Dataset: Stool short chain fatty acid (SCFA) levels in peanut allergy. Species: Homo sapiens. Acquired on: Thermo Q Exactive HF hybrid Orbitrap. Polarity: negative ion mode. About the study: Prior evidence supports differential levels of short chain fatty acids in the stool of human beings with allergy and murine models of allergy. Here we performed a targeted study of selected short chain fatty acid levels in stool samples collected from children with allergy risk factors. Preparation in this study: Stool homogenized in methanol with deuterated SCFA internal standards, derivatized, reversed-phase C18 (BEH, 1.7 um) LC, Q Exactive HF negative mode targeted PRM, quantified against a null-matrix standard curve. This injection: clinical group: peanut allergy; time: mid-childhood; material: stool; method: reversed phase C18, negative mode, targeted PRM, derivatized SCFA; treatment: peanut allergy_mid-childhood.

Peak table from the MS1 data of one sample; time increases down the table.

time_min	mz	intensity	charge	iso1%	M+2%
9.46	313.1286	5.1e3	-	-	-
9.46	265.1480	9.5e3	-	-	-
9.46	317.8924	6.3e3	-	-	-
9.47	383.2078	1.3e4	-	-	-
9.47	160.9346	1.1e4	-	-	-
9.47	325.1660	5.2e3	-	-	-
9.47	417.1169	1.4e4	-	-	-
9.47	388.8788	6.7e3	-	-	-
9.48	352.8539	2.5e4	-	-	-
9.48	463.0780	2.0e4	-	-	-
9.48	300.0991	1.7e4	-	-	-
9.48	493.1484	1.1e4	-	-	-
9.48	267.8481	9.3e3	-	-	-
9.49	415.1378	1.9e4	-	-	-
9.49	217.8652	1.8e4	-	-	-
9.49	293.8850	1.3e4	-	-	-
9.49	265.8900	1.2e4	-	-	-
9.49	337.2024	1.0e4	-	-	-
9.49	465.0747	7.8e3	-	-	-
9.49	345.1710	6.3e3	-	-	-
9.49	154.9227	6.2e3	-	-	-
9.49	433.1283	5.5e3	-	-	-
9.49	179.9020	5.1e3	-	-	-
9.49	366.1440	5.0e3	-	-	-
9.50	152.9245	1.5e4	-	-	-
9.50	274.9604	7.2e3	-	-	-
9.50	383.1433	4.9e3	-	-	-
9.50	337.8890	5.9e3	-	-	-
9.50	204.9562	4.9e3	-	-	-
9.50	165.0549	4.7e3	-	-	-
9.51	355.1223	2.6e4	-	-	-
9.51	327.9741	9.1e3	-	-	-
9.51	176.8166	1.2e4	-	-	-
9.51	288.9366	1.1e4	-	-	-
9.51	469.9132	1.1e4	-	-	-
9.52	165.0185	1.4e4	-	-	-
9.52	173.1175	2.4e4	-	-	-
9.52	304.1229	2.1e4	-	-	-
9.54	277.0146	2.4e4	-	-	-
9.54	319.0492	2.3e4	-	-	-
9.54	315.1393	2.2e4	-	-	-
9.54	279.1028	1.7e4	-	-	-
9.54	376.0137	2.4e4	-	-	-
9.54	198.9221	2.0e4	-	-	-
9.54	174.9139	1.4e4	-	-	-
9.55	228.9634	2.3e4	-	-	-
9.55	277.1785	2.3e4	-	-	-
9.55	347.0502	2.3e4	-	-	-
9.55	442.0040	2.2e4	-	-	-
9.55	327.1390	2.1e4	-	-	-
9.55	333.0158	1.9e4	-	-	-
9.55	473.1736	1.9e4	-	-	-
9.55	348.0407	1.7e4	-	-	-
9.55	182.9767	1.5e4	-	-	-
9.56	337.0168	2.6e4	-	-	-
9.56	382.0502	2.2e4	-	-	-
9.56	299.1323	2.1e4	-	-	-
9.56	311.9344	1.9e4	-	-	-
9.57	380.0510	2.5e4	-	-	-
9.57	321.0472	2.2e4	-	-	-
9.57	185.9153	1.8e4	-	-	-
9.59	187.9336	1.2e4	-	-	-
9.60	379.1200	1.5e4	-	-	-
9.60	181.9465	1.3e4	-	-	-
9.60	321.9039	9.4e3	-	-	-
9.60	332.9949	1.0e4	-	-	-
9.60	188.9069	1.0e4	-	-	-
9.60	174.9975	9.6e3	-	-	-
9.60	214.1071	7.7e3	-	-	-
9.60	160.9146	7.2e3	-	-	-
9.60	282.9365	7.0e3	-	-	-
9.60	207.9756	6.7e3	-	-	-
9.60	198.0788	6.7e3	-	-	-
9.61	329.2335	2.5e4	-	-	-
9.61	429.1531	1.1e4	-	-	-
9.61	159.1018	9.5e3	-	-	-
9.61	287.9057	8.7e3	-	-	-
9.61	379.9221	7.7e3	-	-	-
9.61	230.7661	7.5e3	-	-	-
9.61	213.0223	5.7e3	-	-	-
9.61	308.1565	8.9e3	-	-	-
9.61	153.9323	7.2e3	-	-	-
9.61	156.8945	6.9e3	-	-	-
9.61	292.9870	5.7e3	-	-	-
9.62	267.8870	5.5e3	-	-	-
9.62	337.8891	5.3e3	-	-	-
9.63	162.8926	6.7e3	-	-	-
9.63	282.9536	6.0e3	-	-	-
9.63	355.1222	1.9e4	-	-	-
9.63	174.9140	1.3e4	-	-	-
9.63	235.8614	1.0e4	-	-	-
9.63	324.9427	8.3e3	-	-	-
9.63	381.1357	8.3e3	-	-	-
9.63	253.1446	6.0e3	-	-	-
9.63	425.1621	6.0e3	-	-	-
9.63	165.0549	5.2e3	-	-	-
9.63	322.8932	5.0e3	-	-	-
9.63	287.1502	5.0e3	-	-	-
9.63	171.0267	7.4e3	-	-	-
9.64	156.9244	7.8e3	-	-	-
9.64	242.1477	8.6e3	-	-	-
9.64	237.9244	5.4e3	-	-	-
9.65	171.8309	5.4e3	-	-	-
9.65	159.9383	5.0e3	-	-	-
9.65	215.0921	5.0e3	-	-	-
9.65	379.2340	5.0e3	-	-	-
9.65	314.9242	4.8e3	-	-	-
9.65	162.0188	8.4e3	-	-	-
9.66	190.0140	8.3e3	-	-	-
9.66	170.9408	8.0e3	-	-	-
9.66	154.9896	6.2e3	-	-	-
9.66	254.9209	5.8e3	-	-	-
9.66	171.0192	4.8e3	-	-	-
9.66	323.1501	7.9e3	-	-	-
9.66	227.0381	6.9e3	-	-	-
9.66	385.9392	6.3e3	-	-	-
9.66	171.9800	1.2e4	-	-	-
9.66	197.1542	9.3e3	-	-	-
9.66	342.1463	8.4e3	-	-	-
9.66	204.9562	4.7e3	-	-	-
9.66	336.1569	4.7e3	-	-	-
9.67	235.9906	8.7e3	-	-	-
9.67	269.1396	5.0e3	-	-	-
9.68	263.8895	5.9e3	-	-	-
9.68	168.8354	5.5e3	-	-	-
9.68	345.1555	1.1e4	-	-	-
9.68	297.2450	5.6e3	-	-	-
9.68	255.0332	4.8e3	-	-	-
9.68	438.2793	1.1e4	-	-	-
9.68	275.9062	7.6e3	-	-	-
9.68	265.0308	6.0e3	-	-	-
9.68	341.1606	5.6e3	-	-	-
9.68	277.9065	5.1e3	-	-	-
9.69	335.8966	4.7e3	-	-	-
9.69	195.0406	5.0e3	-	-	-
9.70	356.1622	9.8e3	-	-	-
9.70	268.1920	4.8e3	-	-	-
9.70	224.8827	6.1e3	-	-	-
9.70	365.8893	6.0e3	-	-	-
9.70	432.8655	5.7e3	-	-	-
9.70	154.0137	5.1e3	-	-	-
9.71	228.9939	5.9e3	-	-	-
9.71	159.9810	7.7e3	-	-	-
9.71	377.8441	4.7e3	-	-	-
9.72	243.1236	5.4e3	-	-	-
9.72	459.8847	5.1e3	-	-	-
9.72	196.9434	8.0e3	-	-	-
9.72	339.1272	7.8e3	-	-	-
9.72	264.9094	4.9e3	-	-	-
9.72	229.9008	4.8e3	-	-	-
9.72	341.1961	5.9e3	-	-	-
9.72	423.1464	5.8e3	-	-	-
9.73	181.0862	1.3e4	-	-	-
9.73	325.1662	7.2e3	-	-	-
9.73	315.8334	6.1e3	-	-	-
9.73	331.1917	5.4e3	-	-	-
9.73	257.1395	5.4e3	-	-	-
9.73	379.2341	4.8e3	-	-	-
9.73	171.8310	7.3e3	-	-	-
9.73	381.0883	7.0e3	-	-	-
9.73	187.8730	5.2e3	-	-	-
9.74	476.1094	1.6e4	-	-	-
9.74	235.9901	9.6e3	-	-	-
9.74	210.9832	6.1e3	-	-	-
9.74	322.8933	5.3e3	-	-	-
9.74	313.1755	5.1e3	-	-	-
9.74	336.1568	1.1e4	-	-	-
9.74	488.8290	5.7e3	-	-	-
9.74	356.8309	5.4e3	-	-	-
9.74	230.9087	4.8e3	-	-	-
9.75	315.0738	6.9e3	-	-	-
9.75	172.8295	4.8e3	-	-	-
9.75	295.8819	4.8e3	-	-	-
9.76	210.9367	5.4e3	-	-	-
9.76	390.9019	4.9e3	-	-	-
9.77	174.9151	9.8e3	-	-	-
9.77	297.0640	9.5e3	-	-	-
9.77	227.1286	1.2e4	-	-	-
9.77	320.8712	4.8e3	-	-	-
9.78	344.1620	1.2e4	-	-	-
9.78	431.2289	9.7e3	-	-	-
9.78	383.1433	5.6e3	-	-	-
9.78	243.9560	4.9e3	-	-	-
9.78	437.8488	6.0e3	-	-	-
9.78	468.8971	5.8e3	-	-	-
9.79	299.1601	2.0e4	-	-	-
9.79	171.8311	7.9e3	-	-	-
9.79	411.8551	4.9e3	-	-	-
9.79	174.9963	1.2e4	-	-	-
9.79	411.1462	7.8e3	-	-	-
9.79	282.9537	5.0e3	-	-	-
9.80	282.9365	7.5e3	-	-	-
9.80	297.1171	7.1e3	-	-	-
9.80	183.0268	6.5e3	-	-	-
9.80	356.9243	6.3e3	-	-	-
9.80	379.1200	5.8e3	-	-	-
9.80	387.8759	5.5e3	-	-	-
9.80	371.1899	1.1e4	-	-	-
9.80	255.0372	7.7e3	-	-	-
9.81	299.1600	2.1e4	-	-	-
9.81	285.1709	6.1e3	-	-	-
9.81	171.8309	7.1e3	-	-	-
9.82	285.0478	6.0e3	-	-	-
9.82	285.1287	5.1e3	-	-	-
9.82	358.8611	5.9e3	-	-	-
9.82	360.1730	5.5e3	-	-	-
9.82	179.9020	5.0e3	-	-	-
9.83	342.8731	5.6e3	-	-	-
9.83	377.8442	5.1e3	-	-	-
9.84	297.0605	1.3e4	-	-	-
9.84	356.1154	5.4e3	-	-	-
9.84	283.1011	5.4e3	-	-	-
9.84	286.9123	5.1e3	-	-	-
9.84	356.9242	5.0e3	-	-	-
9.84	369.8611	5.2e3	-	-	-
9.85	180.9285	7.1e3	-	-	-
9.85	207.9569	5.2e3	-	-	-
9.85	210.9366	5.0e3	-	-	-
9.86	193.9316	6.7e3	-	-	-
9.86	390.1676	6.2e3	-	-	-
9.86	299.1565	5.5e3	-	-	-
9.86	210.9832	5.1e3	-	-	-
9.86	322.9044	6.5e3	-	-	-
9.86	254.1761	6.1e3	-	-	-
9.86	154.0136	5.0e3	-	-	-
9.86	207.0506	4.8e3	-	-	-
9.87	234.9762	7.1e3	-	-	-
9.87	383.2079	6.1e3	-	-	-
9.87	222.8856	7.4e3	-	-	-
9.87	282.9536	5.6e3	-	-	-
9.87	328.1836	4.8e3	-	-	-
9.88	171.1019	5.7e3	-	-	-
9.88	339.9086	8.5e3	-	-	-
9.88	365.8891	6.0e3	-	-	-
9.88	166.9258	5.3e3	-	-	-
9.88	432.8654	4.9e3	-	-	-
9.88	299.1601	2.2e4	-	-	-
9.88	294.8854	6.0e3	-	-	-
9.88	253.9035	5.1e3	-	-	-
9.88	229.9008	4.9e3	-	-	-
9.89	329.1430	7.6e3	-	-	-
9.89	342.8730	5.1e3	-	-	-
9.89	204.9562	5.0e3	-	-	-
9.89	272.0929	5.0e3	-	-	-
9.90	392.8699	6.3e3	-	-	-
9.90	232.7637	5.7e3	-	-	-
9.90	230.7660	5.7e3	-	-	-
9.90	266.9101	5.1e3	-	-	-
9.90	286.9122	4.8e3	-	-	-
9.91	395.1511	2.3e4	1	25	-
9.91	297.0605	1.4e4	-	-	-
9.91	174.9142	1.2e4	-	-	-
9.91	367.9876	8.7e3	-	-	-
9.91	279.9547	7.0e3	-	-	-
9.91	482.9987	7.0e3	-	-	-
9.91	271.0860	1.6e4	-	-	-
9.91	370.9744	6.2e3	-	-	-
9.92	316.0940	6.6e3	-	-	-
9.92	382.8615	6.4e3	-	-	-
9.92	388.0246	5.2e3	-	-	-
9.93	243.9560	5.8e3	-	-	-
9.94	327.1274	1.7e4	-	-	-
9.94	309.8701	5.1e3	-	-	-
9.94	439.1411	8.5e3	-	-	-
9.94	269.1396	6.3e3	-	-	-
9.94	288.9006	6.2e3	-	-	-
9.94	337.8891	6.0e3	-	-	-
9.94	488.8290	5.9e3	-	-	-
9.94	225.9154	5.7e3	-	-	-
9.94	336.8561	4.9e3	-	-	-
9.95	310.1565	7.5e3	-	-	-
9.95	463.1390	6.8e3	-	-	-
9.95	180.9295	6.6e3	-	-	-
9.95	411.8939	5.8e3	-	-	-
9.95	254.9056	5.3e3	-	-	-
9.95	431.2289	5.5e3	-	-	-
9.95	390.9017	5.1e3	-	-	-
9.96	379.1765	9.9e3	-	-	-
9.96	273.1709	7.4e3	-	-	-
9.96	163.9405	6.0e3	-	-	-
9.96	381.1922	9.7e3	-	-	-
9.96	235.8595	5.3e3	-	-	-
9.97	181.0158	7.5e3	-	-	-
9.97	395.2077	4.8e3	-	-	-
9.97	297.2445	1.6e4	-	-	-
9.97	308.1253	9.1e3	-	-	-
9.97	215.0921	5.9e3	-	-	-
9.97	171.8306	6.8e3	-	-	-
9.98	392.8699	5.3e3	-	-	-
9.98	379.1199	7.4e3	-	-	-
9.98	257.1758	6.2e3	-	-	-
9.99	385.1331	1.1e4	-	-	-
9.99	255.0332	5.0e3	-	-	-
9.99	312.1358	1.4e4	-	-	-
9.99	166.0137	6.0e3	-	-	-
9.99	215.1649	5.8e3	-	-	-
9.99	292.8707	5.7e3	-	-	-
10.00	224.8827	4.9e3	-	-	-
10.00	320.8711	6.2e3	-	-	-
10.00	252.8834	5.8e3	-	-	-
10.00	282.9536	5.2e3	-	-	-
10.00	274.8857	5.1e3	-	-	-
10.01	328.1305	1.2e4	-	-	-
10.01	369.8612	4.8e3	-	-	-
10.01	174.9976	8.3e3	-	-	-
10.01	374.1360	6.7e3	-	-	-
10.01	213.0223	5.8e3	-	-	-
10.01	391.1265	5.3e3	-	-	-
10.02	331.0799	9.2e3	-	-	-
10.02	171.8311	9.2e3	-	-	-
10.02	282.9499	6.4e3	-	-	-
10.02	184.8953	5.0e3	-	-	-
10.02	345.1556	2.0e4	-	-	-
10.02	297.0619	1.9e4	-	-	-
10.02	397.1638	9.9e3	-	-	-
10.02	319.1140	7.6e3	-	-	-
10.02	180.9293	7.1e3	-	-	-
10.02	160.8918	5.7e3	-	-	-
10.02	375.1816	1.4e4	-	-	-
10.02	345.1710	9.2e3	-	-	-
10.02	204.9563	5.5e3	-	-	-
10.02	168.8354	5.3e3	-	-	-
10.02	390.9016	5.1e3	-	-	-
10.03	174.9142	1.2e4	-	-	-
10.03	235.8615	9.1e3	-	-	-
10.03	383.2079	7.5e3	-	-	-
10.03	244.9853	6.3e3	-	-	-
10.03	345.9019	6.2e3	-	-	-
10.03	342.8730	5.3e3	-	-	-
10.03	264.9093	4.9e3	-	-	-
10.03	369.9058	7.2e3	-	-	-
10.03	194.9053	5.2e3	-	-	-
10.03	172.8295	4.9e3	-	-	-
10.03	433.8369	4.8e3	-	-	-
10.03	430.9285	4.8e3	-	-	-
10.04	353.2008	1.0e4	-	-	-
10.04	367.1467	5.0e3	-	-	-
10.04	163.9405	5.0e3	-	-	-
10.05	463.8962	7.2e3	-	-	-
10.05	395.1302	6.7e3	-	-	-
10.05	218.9340	5.3e3	-	-	-
10.05	159.9383	5.0e3	-	-	-
10.05	273.9234	4.7e3	-	-	-
10.06	229.9008	5.8e3	-	-	-
10.06	491.0869	5.6e3	-	-	-
10.06	182.9879	5.5e3	-	-	-
10.06	183.0268	5.0e3	-	-	-
10.06	403.8786	7.0e3	-	-	-
10.06	258.9361	5.1e3	-	-	-
10.06	161.9128	4.9e3	-	-	-
10.07	199.0971	5.2e3	-	-	-
10.07	367.9067	4.9e3	-	-	-
10.07	256.9390	8.5e3	-	-	-
10.07	373.1503	5.3e3	-	-	-
10.08	255.1061	7.3e3	-	-	-
10.08	387.1147	5.9e3	-	-	-
10.08	443.1689	1.3e4	-	-	-
10.08	171.8312	8.1e3	-	-	-
10.08	222.9108	5.3e3	-	-	-
10.09	190.9482	1.9e4	-	-	-
10.09	210.0959	1.9e4	-	-	-
10.09	174.9964	1.2e4	-	-	-
10.09	207.0506	4.9e3	-	-	-
10.09	488.8289	5.6e3	-	-	-
10.09	428.1145	5.5e3	-	-	-
10.09	254.9057	5.1e3	-	-	-
10.10	381.1357	2.2e4	-	-	-
10.10	393.1356	1.7e4	-	-	-
10.10	414.1171	1.6e4	-	-	-
10.10	200.9190	6.7e3	-	-	-
10.10	383.1433	5.5e3	-	-	-
10.10	325.1117	5.2e3	-	-	-
10.10	154.0137	5.0e3	-	-	-
10.10	192.9450	5.0e3	-	-	-
10.11	263.8895	6.6e3	-	-	-
10.11	288.9535	6.3e3	-	-	-
10.11	455.1428	6.3e3	-	-	-
10.11	199.0970	5.3e3	-	-	-
10.11	430.9285	4.8e3	-	-	-
10.11	215.9298	2.3e4	-	-	-
10.11	342.8215	1.3e4	-	-	-
10.11	174.9143	9.9e3	-	-	-
10.11	235.8620	7.2e3	-	-	-
10.11	180.9296	5.9e3	-	-	-
10.11	217.9278	2.1e4	-	-	-
10.11	387.1148	6.2e3	-	-	-
10.12	166.0501	2.3e4	-	-	-
10.12	249.9048	6.0e3	-	-	-
10.12	283.1010	5.5e3	-	-	-
10.12	311.8336	5.2e3	-	-	-
10.12	381.1922	4.8e3	-	-	-
10.12	242.1760	4.7e3	-	-	-
10.13	330.0845	2.4e4	-	-	-
10.13	351.1239	2.2e4	-	-	-
10.13	297.2444	1.8e4	-	-	-
10.13	338.8258	1.7e4	-	-	-
10.13	235.9906	1.0e4	-	-	-
10.13	181.0159	7.4e3	-	-	-
10.13	381.1148	6.8e3	-	-	-
10.13	323.1502	5.6e3	-	-	-
